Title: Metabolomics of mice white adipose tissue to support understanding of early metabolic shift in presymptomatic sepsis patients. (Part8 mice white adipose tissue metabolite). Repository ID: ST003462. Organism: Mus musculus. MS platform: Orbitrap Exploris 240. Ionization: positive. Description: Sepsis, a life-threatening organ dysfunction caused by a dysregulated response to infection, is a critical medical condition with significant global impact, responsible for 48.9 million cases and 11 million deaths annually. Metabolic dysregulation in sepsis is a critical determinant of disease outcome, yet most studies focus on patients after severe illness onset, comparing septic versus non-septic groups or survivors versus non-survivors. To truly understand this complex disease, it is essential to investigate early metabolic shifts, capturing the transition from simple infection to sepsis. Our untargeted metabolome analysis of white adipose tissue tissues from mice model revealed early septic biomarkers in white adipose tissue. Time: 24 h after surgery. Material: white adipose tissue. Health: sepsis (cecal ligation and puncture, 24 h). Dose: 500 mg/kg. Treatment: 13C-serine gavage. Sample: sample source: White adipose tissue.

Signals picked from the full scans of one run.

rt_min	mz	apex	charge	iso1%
4.00	73.969	3.1e5	-	-
4.02	97.162	4.9e5	-	-
4.03	242.089	6.5e5	1	9
4.03	189.123	3.9e5	1	11
4.03	477.391	2.5e5	-	-
4.03	478.398	1.6e5	1	18
4.03	383.247	1.5e5	-	-
4.03	337.241	1.5e5	1	14
4.07	140.152	3.2e5	-	-
4.07	94.147	2.0e5	1	7
4.08	260.172	1.9e5	1	11
4.10	118.086	1.3e6	-	-
4.10	100.076	2.2e5	1	5
4.12	150.055	1.4e6	1	9
4.12	168.065	1.3e6	1	10
4.12	69.045	4.3e5	1	3
4.13	86.096	6.7e5	-	-
4.15	87.100	1.8e5	-	-
4.17	162.956	2.2e5	-	-
4.19	345.224	1.1e6	1	14
4.19	87.100	7.1e5	1	2
4.19	73.969	3.3e5	-	-
4.19	317.182	1.6e5	1	21
4.19	502.130	1.5e5	2	47
4.19	278.135	1.3e5	-	-
4.20	232.027	9.0e5	1	6
4.20	447.202	4.6e5	-	-
4.20	317.116	3.3e5	1	14
4.20	448.209	2.6e5	1	22
4.20	578.297	2.1e5	1	31
4.20	363.121	2.0e5	1	19
4.20	763.311	1.7e5	1	58
4.20	362.113	1.4e5	-	-
4.21	277.024	1.3e5	-	-
4.22	221.095	4.7e5	1	11
4.22	237.090	1.6e5	-	-
4.23	367.144	1.4e5	-	-
4.24	143.081	1.4e5	-	-
4.25	132.958	3.0e5	-	-
4.26	219.134	6.7e5	1	10
4.26	268.140	3.0e5	-	-
4.26	119.959	1.8e5	-	-
4.26	118.966	1.7e5	-	-
4.28	138.043	5.9e5	1	6
4.28	90.055	3.2e5	-	-
4.28	88.076	2.5e5	-	-
4.28	236.971	1.8e5	-	-
4.28	132.065	1.3e5	-	-
4.29	295.066	8.9e5	1	11
4.29	175.002	3.6e5	-	-
4.29	148.977	1.8e5	-	-
4.30	335.006	5.4e5	1	12
4.30	232.129	1.7e5	-	-
4.31	288.203	8.2e5	1	12
4.33	181.026	3.8e5	-	-
4.33	193.064	1.9e5	-	-
4.33	382.717	1.8e5	2	34
4.33	215.994	1.5e5	-	-
4.36	167.091	5.8e5	1	7
4.36	345.250	1.3e5	-	-
4.37	146.118	4.2e5	1	8
4.38	139.050	1.4e6	-	-
4.38	121.040	8.9e5	-	-
4.38	152.107	5.1e5	1	9
4.38	206.048	1.9e5	-	-
4.39	250.080	6.2e5	1	8
4.39	200.128	5.0e5	-	-
4.39	369.213	1.5e5	1	20
4.39	113.048	1.5e5	-	-
4.39	226.082	1.4e5	-	-
4.40	403.230	6.7e5	1	14
4.40	264.101	4.5e5	-	-
4.40	246.145	4.2e5	1	11
4.40	73.969	2.4e5	-	-
4.40	162.058	2.0e5	-	-
4.42	123.044	6.5e5	-	-
4.42	189.073	6.1e5	1	8
4.42	147.044	4.9e5	-	-
4.42	282.006	4.1e5	-	-
4.42	269.113	3.7e5	-	-
4.42	119.049	3.0e5	-	-
4.42	204.063	2.8e5	-	-
4.43	382.110	1.9e5	-	-
4.43	382.611	1.6e5	-	-
4.43	381.609	1.4e5	-	-
4.44	574.095	2.0e5	1	24
4.44	562.766	1.7e5	-	-
4.44	205.118	1.5e5	-	-
4.45	656.226	4.1e5	3	72
4.45	89.964	4.1e5	-	-
4.45	207.080	3.6e5	-	-
4.45	656.059	2.3e5	3	158
4.45	233.113	2.2e5	-	-
4.45	787.269	1.9e5	-	-
4.45	787.470	1.8e5	-	-
4.45	787.670	1.6e5	-	-
4.45	409.283	1.4e5	-	-
4.46	345.224	7.5e5	1	16
4.46	104.053	5.4e5	-	-
4.46	176.128	1.8e5	-	-
4.47	258.108	5.7e5	-	-
4.47	310.176	3.2e5	1	17
4.47	202.119	2.5e5	-	-
4.49	186.076	1.1e6	-	-
4.49	258.095	5.8e5	-	-
4.49	126.066	4.0e5	-	-
4.49	126.055	3.8e5	-	-
4.49	144.065	3.1e5	-	-
4.49	508.796	2.4e5	2	54
4.49	138.055	2.3e5	-	-
4.49	168.066	1.8e5	-	-
4.50	388.255	9.7e5	1	19
4.50	152.057	7.4e5	-	-
4.50	74.060	5.4e5	-	-
4.50	374.149	3.8e5	-	-
4.50	348.070	3.3e5	-	-
4.50	334.161	1.8e5	-	-
4.50	328.677	1.4e5	-	-
4.51	403.230	3.2e5	-	-
4.51	260.197	2.9e5	-	-
4.51	227.103	1.3e5	-	-
4.52	279.101	1.4e6	-	-
4.52	667.078	4.9e5	1	33
4.52	331.234	4.3e5	-	-
4.52	383.198	3.7e5	-	-
4.52	223.612	2.8e5	-	-
4.52	203.178	1.5e5	-	-
4.53	289.150	4.3e5	-	-
4.53	377.196	3.6e5	-	-
4.53	306.155	2.6e5	-	-
4.53	200.176	1.5e5	-	-
4.53	102.091	1.5e5	-	-
4.54	213.134	3.7e5	-	-
4.55	698.075	1.3e6	-	-
4.55	697.908	1.2e6	3	90
4.55	247.129	1.1e6	1	14
4.55	204.134	9.4e5	-	-
4.55	431.261	6.5e5	-	-
4.55	698.410	5.9e5	-	-
4.55	598.494	5.2e5	-	-
4.55	697.741	4.9e5	-	-
4.55	837.489	4.6e5	-	-
4.55	598.351	4.5e5	-	-
4.55	598.637	4.4e5	-	-
4.55	837.288	4.2e5	-	-
4.55	837.689	3.6e5	-	-
4.55	706.894	2.6e5	3	75
4.55	598.781	2.5e5	-	-
4.55	117.055	2.5e5	-	-
4.55	598.208	2.1e5	-	-
4.55	837.890	1.8e5	-	-
4.55	706.727	1.8e5	3	114
4.55	837.089	1.7e5	1	52
4.55	346.172	1.4e5	-	-
4.57	187.108	9.0e5	-	-
4.57	175.023	5.6e5	-	-
4.57	252.965	3.2e5	-	-
4.57	154.025	2.2e5	-	-
4.57	110.035	1.3e5	-	-
4.58	407.242	1.6e5	-	-
4.58	233.642	1.4e5	-	-
4.59	236.113	2.2e5	-	-
4.59	398.166	1.9e5	-	-
4.60	310.140	8.5e5	-	-
4.60	381.230	7.7e5	2	37
4.60	175.108	7.5e5	-	-
4.60	229.118	5.1e5	-	-
4.60	104.071	4.3e5	-	-
4.60	254.489	3.9e5	-	-
4.60	297.108	3.8e5	-	-
4.60	307.169	3.2e5	-	-
4.60	287.682	2.2e5	-	-
4.60	262.140	1.7e5	-	-
4.60	347.229	1.4e5	-	-
4.61	283.129	9.5e5	-	-
4.61	511.128	6.8e5	-	-
4.61	392.916	4.2e5	3	79
4.61	274.213	3.9e5	1	14
4.61	275.160	2.9e5	-	-
4.61	133.050	2.1e5	-	-
4.61	154.123	1.8e5	-	-
4.61	589.371	1.5e5	-	-
4.61	444.926	1.5e5	-	-
4.61	435.202	1.4e5	-	-
4.62	468.220	4.5e5	1	21
4.62	338.075	3.5e5	-	-
4.62	283.033	3.2e5	-	-
4.62	150.058	2.9e5	-	-
4.62	118.123	2.7e5	-	-
4.62	345.002	2.3e5	-	-
4.62	337.677	1.5e5	-	-
4.63	90.055	1.1e6	-	-
4.63	219.098	6.2e5	-	-
4.63	130.050	4.1e5	-	-
4.63	241.080	3.9e5	-	-
4.63	201.087	1.8e5	-	-
4.63	350.181	1.4e5	-	-
4.63	217.118	1.3e5	-	-
4.64	222.656	7.1e5	-	-
4.64	331.234	4.6e5	-	-
4.64	215.103	2.6e5	-	-
4.64	258.109	1.5e5	-	-
4.64	136.062	1.4e5	-	-
4.64	126.066	1.3e5	-	-
4.66	278.117	1.1e6	-	-
4.66	214.119	2.9e5	-	-
4.66	235.119	2.5e5	-	-
4.66	260.106	2.3e5	1	26
4.66	261.090	2.2e5	-	-
4.66	462.233	1.4e5	-	-
4.67	86.060	5.6e5	-	-
4.67	287.669	3.2e5	-	-
4.67	700.244	2.0e5	3	122
4.67	210.112	1.7e5	-	-
4.67	208.154	1.6e5	-	-
4.68	196.181	4.9e5	-	-
4.68	700.411	2.1e5	3	73
4.69	327.682	4.9e5	-	-
4.69	204.134	4.3e5	-	-
4.70	236.113	1.0e6	-	-
4.70	258.095	9.1e5	-	-
4.70	186.076	7.5e5	-	-
4.70	138.055	3.4e5	-	-
4.70	168.065	3.4e5	-	-
4.70	252.123	1.6e5	-	-
4.70	573.262	1.6e5	-	-
4.71	344.062	8.1e5	-	-
4.71	224.043	4.8e5	-	-
4.71	265.085	3.2e5	-	-
4.71	422.005	2.2e5	-	-
4.71	303.166	1.4e5	-	-
4.72	260.197	9.4e5	-	-
4.72	124.053	9.2e5	-	-
4.72	96.044	1.9e5	-	-
4.73	200.074	2.6e5	-	-
4.73	309.023	2.5e5	-	-
4.73	79.042	1.6e5	-	-
4.75	215.139	7.8e5	1	10
4.75	307.025	5.5e5	-	-
4.75	272.160	2.8e5	-	-
4.75	418.266	2.6e5	-	-
4.75	542.826	2.2e5	-	-
4.75	145.049	1.4e5	-	-
4.75	202.004	1.4e5	-	-
4.75	250.144	1.4e5	-	-
4.76	294.181	1.1e6	1	15
4.76	241.155	6.5e5	-	-
4.76	251.106	6.3e5	-	-
4.76	86.096	4.9e5	-	-
4.76	362.220	4.3e5	3	60
4.76	374.240	4.1e5	-	-
4.76	416.262	3.0e5	-	-
4.76	330.166	2.4e5	-	-
4.77	625.609	1.6e5	-	-
4.77	500.689	1.6e5	-	-
4.77	497.886	1.4e5	-	-
4.78	389.251	7.8e5	-	-
4.78	348.070	4.1e5	-	-
4.78	292.169	2.9e5	-	-
4.78	418.717	2.0e5	-	-
4.78	500.488	1.8e5	-	-
4.78	318.166	1.5e5	-	-
4.79	218.139	1.3e6	1	11
4.79	324.159	3.7e5	2	37
4.79	377.197	1.6e5	-	-
4.80	323.064	1.0e6	-	-
4.80	127.050	1.0e6	-	-
4.80	166.072	9.4e5	-	-
4.80	225.087	7.5e5	1	12
4.80	303.145	6.0e5	1	22
4.80	300.084	4.5e5	-	-
4.80	233.113	4.1e5	-	-
4.80	340.090	4.0e5	-	-
4.80	225.027	3.3e5	-	-
4.80	81.033	3.0e5	-	-
4.80	104.053	2.4e5	-	-
4.80	422.989	1.7e5	-	-
4.80	98.984	1.7e5	-	-
4.80	202.107	1.4e5	-	-
4.80	99.044	1.4e5	-	-
4.81	488.265	1.2e6	2	46
4.81	339.059	8.0e5	1	13
4.81	236.128	2.9e5	-	-
4.81	414.246	2.7e5	1	17
4.81	372.206	2.6e5	-	-
4.81	375.188	1.8e5	-	-
4.81	276.156	1.7e5	-	-
4.81	97.028	1.4e5	-	-
4.81	348.177	1.4e5	-	-
4.82	229.155	1.1e6	1	10
4.82	242.114	9.9e5	-	-
4.82	407.207	3.5e5	-	-
4.82	227.032	1.3e5	-	-
4.84	242.647	2.9e5	-	-
4.84	302.182	1.6e5	-	-
4.84	408.711	1.6e5	-	-
4.84	245.161	1.3e5	-	-
4.85	156.138	5.5e5	-	-
4.86	138.091	6.3e5	-	-
4.86	416.262	6.1e5	-	-
4.86	276.144	5.3e5	-	-
4.86	311.124	4.2e5	-	-
4.86	215.103	3.2e5	-	-
4.86	331.182	2.2e5	-	-
4.87	386.113	4.3e5	-	-
4.87	279.101	3.8e5	1	11
4.87	261.090	3.8e5	1	11
4.87	222.656	3.0e5	2	23
4.87	400.753	2.3e5	-	-
4.87	359.265	1.9e5	-	-
4.87	250.074	1.6e5	-	-
4.88	252.159	9.1e5	1	13
4.88	205.118	7.9e5	1	8
4.88	345.213	3.2e5	-	-
4.88	387.089	3.2e5	-	-
4.88	232.124	2.5e5	-	-
4.88	210.058	1.5e5	-	-
4.88	260.160	1.4e5	-	-
4.88	306.166	1.4e5	-	-
4.88	460.252	1.4e5	-	-
4.89	317.182	1.6e5	-	-
4.89	317.218	1.3e5	-	-
4.91	331.198	8.1e5	-	-
4.91	196.097	6.3e5	-	-
4.91	345.225	3.1e5	-	-
4.91	358.712	2.2e5	-	-
4.91	375.236	1.6e5	-	-
4.92	118.086	9.7e5	-	-
4.92	359.240	8.4e5	-	-
4.92	435.202	3.1e5	-	-
4.92	271.065	1.5e5	-	-
4.92	167.118	1.5e5	-	-
4.93	165.041	3.4e5	-	-
4.93	388.238	2.0e5	-	-
4.93	406.172	1.8e5	-	-
4.93	476.278	1.7e5	2	48
4.94	168.066	7.6e5	-	-
4.94	136.039	2.1e5	-	-
4.94	251.064	2.0e5	-	-
4.94	628.257	1.8e5	-	-
4.95	253.118	8.3e5	-	-
4.95	135.102	2.9e5	-	-
4.95	238.144	2.9e5	-	-
4.95	278.125	2.3e5	-	-
4.95	81.070	2.0e5	-	-
4.95	117.091	1.9e5	-	-
4.95	356.745	1.8e5	-	-
4.96	398.203	1.8e5	-	-
4.98	201.073	2.9e5	-	-
4.98	403.230	1.6e5	-	-
4.98	133.050	1.5e5	-	-
4.99	482.236	7.4e5	1	23
4.99	331.198	3.0e5	-	-
4.99	384.704	2.9e5	-	-
4.99	445.241	2.1e5	3	45
4.99	360.188	1.8e5	-	-
5.00	478.108	9.7e5	1	16
5.00	239.103	7.9e5	-	-
5.00	131.070	3.1e5	-	-
5.00	488.246	1.4e5	-	-
5.01	126.066	1.0e6	-	-
5.01	232.154	9.0e5	-	-
5.01	336.096	3.9e5	-	-
5.01	246.206	3.2e5	-	-
5.01	225.121	3.0e5	-	-
5.01	375.235	1.6e5	-	-
5.01	260.160	1.4e5	-	-
5.02	222.112	1.0e6	-	-
5.02	147.047	4.7e5	-	-
5.02	164.074	2.9e5	-	-
5.02	344.182	1.7e5	-	-
5.03	340.198	6.6e5	-	-
5.03	487.360	1.8e5	-	-
5.04	436.272	1.2e6	2	46
5.04	387.271	6.7e5	-	-
5.04	515.192	5.7e5	-	-
5.04	257.113	3.5e5	-	-
5.04	429.192	3.4e5	-	-
5.04	359.264	3.2e5	-	-
5.04	437.250	1.9e5	-	-
5.04	517.261	1.3e5	-	-
5.05	529.225	1.4e6	-	-
5.05	359.240	1.2e6	1	17
5.05	575.125	1.0e6	1	25
5.05	471.220	7.0e5	-	-
5.05	138.043	6.3e5	-	-
5.05	369.013	5.8e5	-	-
5.05	365.219	4.3e5	-	-
5.05	599.091	4.2e5	1	26
5.05	741.597	2.3e5	-	-
5.05	459.292	1.9e5	-	-
5.05	889.916	1.6e5	-	-
5.05	347.229	1.3e5	-	-
5.07	489.663	5.6e5	3	70
5.07	327.122	4.7e5	-	-
5.07	315.679	3.8e5	-	-
5.07	359.180	3.3e5	-	-
5.07	197.059	2.7e5	-	-
5.07	313.125	2.6e5	-	-
5.07	412.248	2.6e5	2	50
